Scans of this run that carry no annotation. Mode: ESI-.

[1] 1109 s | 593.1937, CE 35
251.097 100
503.154 8

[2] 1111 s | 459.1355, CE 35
161.108 100
399.438 34
412.232 28
346.979 23
368.091 22
175.120 22
440.526 22
367.180 21
371.072 16
413.289 14
263.048 14
439.116 12
207.165 9
397.126 8

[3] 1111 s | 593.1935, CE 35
251.161 100
503.056 7
341.015 3

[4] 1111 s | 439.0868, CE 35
161.030 100
421.245 66
379.204 55
349.306 50
392.466 24
179.011 22
393.222 17
280.715 15
263.043 12
361.127 10
395.102 9
277.126 8
403.036 7
385.056 7
376.314 6
359.219 5
132.930 5
315.086 4
261.102 4
317.071 3
192.782 3

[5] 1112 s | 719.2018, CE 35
700.703 100
568.814 95
510.016 80
514.997 69
587.138 65
377.299 61
569.431 52
682.889 51
515.907 36
325.323 36
431.435 31

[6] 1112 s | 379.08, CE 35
161.003 100
179.025 38
251.114 33
162.011 15
262.885 8
112.955 6
341.223 6
289.272 5
180.079 4
163.012 4
142.864 3
319.159 3
262.052 3
114.916 3
343.347 2
323.068 2
125.092 2

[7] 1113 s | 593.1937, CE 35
251.128 100
503.144 9

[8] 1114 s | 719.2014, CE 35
539.244 100
659.377 100
515.304 67
527.050 53
343.953 47
377.186 41
673.145 37

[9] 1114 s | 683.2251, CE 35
341.201 100
563.180 71
497.007 28
503.037 19
636.874 18
457.165 13
521.074 10
610.844 10
593.054 9
322.966 8
623.689 6
604.816 5
564.618 5
647.368 5

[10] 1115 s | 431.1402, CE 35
161.061 100
162.066 53
343.035 44
179.021 33
163.076 29
341.987 26
180.967 19
373.019 12
180.039 11
341.103 11
313.161 6
281.971 5
415.330 5
265.047 4
389.367 3
263.906 3
142.900 2

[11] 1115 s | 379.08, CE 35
161.069 100
179.041 52
251.196 25
340.951 9
288.977 8
180.077 6
280.952 5
113.042 5
262.918 4
333.117 4
342.973 3
334.943 3
318.095 3
142.952 3
265.179 3
282.998 2
162.102 2
181.155 2
114.923 2

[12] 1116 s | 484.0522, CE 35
424.075 100
394.056 93
396.110 30
334.092 5
376.151 4
440.039 3
258.062 3

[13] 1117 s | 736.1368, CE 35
676.165 100
394.044 47
454.010 26
616.142 21
334.093 13
376.045 5
658.243 2

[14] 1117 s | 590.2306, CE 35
387.068 100
341.049 37
544.091 15
492.072 8
483.689 5
530.121 5
400.951 4
466.159 4
439.928 4
179.107 2

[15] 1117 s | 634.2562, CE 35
431.128 100
340.925 9
574.092 3
543.952 3
292.200 3
381.985 2

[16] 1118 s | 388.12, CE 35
342.142 100
284.111 97
343.893 57
162.039 56
260.048 56
160.932 52
179.965 36
281.920 22
357.929 20
178.913 17
298.000 16
330.023 9
300.034 9
232.221 9
323.898 8
344.763 8
286.063 7
267.977 7
273.957 7
326.819 6
330.934 6
226.142 5
315.013 5
185.077 4
286.934 4
314.004 3
317.890 2
369.246 2

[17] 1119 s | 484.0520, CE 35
394.081 100
424.091 92
396.159 32
334.129 4
440.144 4
376.204 3
318.150 2

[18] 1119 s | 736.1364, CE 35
676.253 100
394.128 44
454.155 25
616.207 21
334.032 18
376.114 6
658.119 2

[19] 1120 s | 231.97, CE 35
187.883 100
171.973 4
143.980 2

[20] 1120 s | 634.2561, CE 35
431.135 100
544.144 13
340.902 9
573.859 7
290.343 5
291.975 5
382.336 3
504.286 3
558.790 3
604.437 3

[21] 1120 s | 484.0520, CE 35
425.184 100
395.083 78
424.217 34
394.139 29
397.160 21
396.100 18
365.164 6
335.016 4
441.217 3
440.142 3
377.138 3
317.968 2
376.129 2
171.986 2

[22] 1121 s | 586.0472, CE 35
526.047 100
303.996 66
396.030 35
199.973 24
378.152 18
482.172 17
466.094 10
568.157 8
436.175 7
288.139 6
496.193 5
286.055 5
334.089 4
258.052 4
348.157 3
424.048 3
261.998 3
489.775 2

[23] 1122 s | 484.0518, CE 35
394.092 100
424.091 100
396.051 41
439.940 11
316.182 7
257.885 5
466.440 4
354.976 4
297.893 4
250.102 4
368.947 3
279.118 3
438.095 3
303.682 3
354.330 2
447.774 2
332.057 2
201.867 2
273.947 2

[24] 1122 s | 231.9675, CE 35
187.927 100
171.962 4

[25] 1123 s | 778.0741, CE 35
587.824 100

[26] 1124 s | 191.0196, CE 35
110.876 100
172.901 20
128.988 3

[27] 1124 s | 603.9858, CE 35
435.990 100
411.857 18
586.470 4
331.941 3

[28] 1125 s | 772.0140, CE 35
603.650 100
435.997 59
674.782 19
614.635 10
655.384 9
754.593 9
753.372 9
742.522 8
736.385 8
643.554 7
755.533 7
724.501 6
550.831 5
254.997 4
735.504 4
718.660 3
365.818 3
637.715 3
437.426 3
368.246 2

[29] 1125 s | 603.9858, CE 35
435.948 100
437.039 58
413.054 27
411.956 22
586.336 17
574.335 8
587.416 7
556.228 6
309.038 5
395.127 4
568.343 3
333.075 3
575.314 3
588.284 3
557.378 3
331.997 2

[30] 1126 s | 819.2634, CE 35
627.289 100
788.505 17
600.318 9
651.509 7
800.341 6
801.655 6
582.501 5
559.364 5
774.662 5
753.645 4
663.835 3
754.632 3
721.708 3
617.259 3
583.297 3

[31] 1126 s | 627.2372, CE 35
609.318 100
610.349 41
481.285 22
370.252 17
352.206 9
224.045 8
238.165 7
480.268 7
255.193 7
256.155 5
463.178 5
592.328 4
384.224 3
366.200 3
348.266 3

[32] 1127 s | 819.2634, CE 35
628.424 100
703.583 26
627.321 24
802.498 22
776.452 16
705.356 12
801.503 12
757.226 5
545.512 5
550.034 4

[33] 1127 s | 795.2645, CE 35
777.143 100
751.456 43
627.304 24
777.765 24
750.653 15
733.442 14
715.172 9
687.632 8
713.391 7
632.035 6
731.208 6
604.353 6
503.185 5
346.239 5
571.442 4
759.467 3
693.699 3
443.314 3
614.470 3
372.733 3
674.186 3

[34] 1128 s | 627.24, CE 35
609.293 100
610.272 40
481.279 25
370.172 16
224.057 11
352.135 11
255.130 8
238.120 7
480.409 7
592.394 5
256.074 5
463.205 4
366.128 3
384.245 3

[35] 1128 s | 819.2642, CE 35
627.370 100
800.627 8
436.950 3
782.594 2
609.209 2

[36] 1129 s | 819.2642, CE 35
627.187 100
652.618 43
546.920 35
627.844 23
802.427 23
801.172 22
628.577 10
737.442 8

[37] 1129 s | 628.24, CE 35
609.377 100
610.312 62
481.324 23
370.246 17
611.351 10
352.221 9
224.074 9
238.206 9
480.365 7
255.161 7
256.186 6
482.382 6
592.378 4
384.279 4
463.187 4
371.334 3
353.301 2
225.130 2
366.250 2
593.443 2

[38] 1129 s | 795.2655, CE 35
627.230 100
777.392 43
603.185 22
462.344 21
614.336 18
461.259 14
731.357 13
599.194 11
706.808 10
412.995 10
627.901 7
342.206 6
733.367 6
750.624 5
666.397 5
622.448 5
385.370 5
290.002 5
734.669 4
695.999 4
776.427 3
604.185 3
667.281 3

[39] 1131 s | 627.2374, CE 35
609.336 100
610.282 42
481.269 24
370.308 18
352.164 10
224.081 10
238.153 9
480.432 9
255.209 8
592.214 7
256.094 5
463.270 5
384.177 4
366.260 2

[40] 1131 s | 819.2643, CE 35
627.342 100
638.371 6
756.471 3
721.238 3
739.377 3
729.113 2
578.254 2
800.713 2
671.357 2

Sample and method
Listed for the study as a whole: food metagenome, blank sample
Acquired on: LTQ-FT (Thermo Fisher Scientific)
Sample: organism: food metagenome; food: Yogurt
Project: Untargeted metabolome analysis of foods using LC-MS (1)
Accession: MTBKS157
